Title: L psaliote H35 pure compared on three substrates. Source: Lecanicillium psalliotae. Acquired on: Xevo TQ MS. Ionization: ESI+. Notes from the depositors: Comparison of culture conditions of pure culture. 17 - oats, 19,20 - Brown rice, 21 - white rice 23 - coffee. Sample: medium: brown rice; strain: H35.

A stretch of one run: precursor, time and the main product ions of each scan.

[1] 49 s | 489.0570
136.061 461
155.976 323
225.011 719
248.000 968
269.072 470
299.997 341
303.082 387
316.047 433
317.032 313
349.174 710
350.115 645
354.971 313
357.064 369
361.132 433
361.879 433
371.039 323
372.126 378
389.165 387
390.160 313
425.023 341
443.062 581
449.071 999

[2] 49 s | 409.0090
136.062 746
231.990 141
235.996 128
249.999 246
251.010 144
276.141 278
278.109 215
278.126 657
279.129 180
293.030 125
301.037 142
304.007 205
307.038 458
321.017 999
322.027 152
335.033 817
335.055 147
336.025 220
349.011 139
364.100 128
376.999 176
391.022 470

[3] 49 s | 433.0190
100.078 102
255.988 94
264.993 108
289.075 108
293.018 187
295.961 99
303.010 156
305.017 189
307.048 190
321.019 714
332.056 95
335.032 365
336.093 95
337.036 174
349.015 531
359.008 116
376.058 120
377.009 999
377.048 175
391.024 176
395.014 97
395.030 108

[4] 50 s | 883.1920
279.141 160
334.056 102
359.952 88
399.038 92
440.928 122
455.018 112
472.994 133
486.088 88
511.485 95
519.050 102
532.083 105
584.938 129
587.019 95
593.095 109
660.998 999
661.032 112
662.014 168
697.007 95
721.022 185
734.061 129
838.969 95
868.058 92

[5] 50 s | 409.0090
114.947 180
136.057 163
202.081 211
215.010 269
251.016 304
264.994 166
276.139 183
277.057 156
278.046 183
278.117 262
278.135 227
278.999 204
307.027 549
321.019 823
331.008 215
334.007 274
335.035 999
336.045 172
349.011 180
377.004 333
390.038 180
391.019 319

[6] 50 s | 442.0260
145.967 632
152.057 402
158.004 796
168.062 476
238.983 562
255.045 679
267.950 382
269.015 406
308.093 617
309.016 382
317.001 484
317.033 578
328.103 921
335.029 406
335.233 421
347.030 585
352.035 437
356.062 367
360.957 382
362.035 796
367.012 999
399.074 601

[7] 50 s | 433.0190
193.958 71
202.014 101
230.004 134
255.028 81
261.037 193
275.016 129
293.022 154
307.041 266
321.016 739
335.031 155
335.046 126
336.020 78
336.037 81
349.003 72
357.819 94
372.063 102
375.027 86
376.011 148
377.007 999
378.006 83
391.017 139
393.058 83

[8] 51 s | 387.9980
183.019 504
183.986 295
197.041 330
223.019 290
230.032 324
240.982 278
259.003 353
273.732 347
295.074 341
303.000 437
321.018 969
322.029 352
326.059 469
341.077 284
342.081 488
344.074 994
349.019 999
355.061 544
366.033 330
371.086 527
372.050 500
372.075 420

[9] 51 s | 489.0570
219.034 331
221.987 604
238.027 554
239.028 337
251.027 496
260.102 490
270.964 318
288.043 363
306.066 312
326.038 674
330.902 305
343.030 331
356.153 375
359.041 331
361.125 325
372.121 665
386.087 312
388.036 414
408.079 305
414.091 496
416.090 496
445.074 999

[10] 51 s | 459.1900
155.979 58
166.052 65
235.954 50
244.118 341
244.206 53
292.890 50
321.012 93
328.102 999
329.104 74
345.126 133
345.140 81
354.086 67
355.075 64
357.969 70
377.004 198
416.188 58
416.293 52
425.169 52
432.384 64
441.181 202
442.191 110
445.076 65

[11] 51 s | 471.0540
204.026 844
222.036 339
223.040 88
224.014 786
246.025 96
246.037 230
248.013 166
264.042 297
266.024 341
267.028 116
273.057 185
290.025 161
308.964 212
347.060 547
348.063 227
349.044 91
365.067 484
367.047 221
391.052 169
409.062 999
410.062 256
411.038 120

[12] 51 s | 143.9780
60.987 173
82.051 84
89.037 328
90.022 79
91.061 572
102.012 999
102.955 89
102.999 131
105.956 163
116.053 346
117.024 110
117.062 73
118.008 68
119.056 146
120.024 467
124.021 77
127.910 142
128.044 87
129.058 220
130.007 100
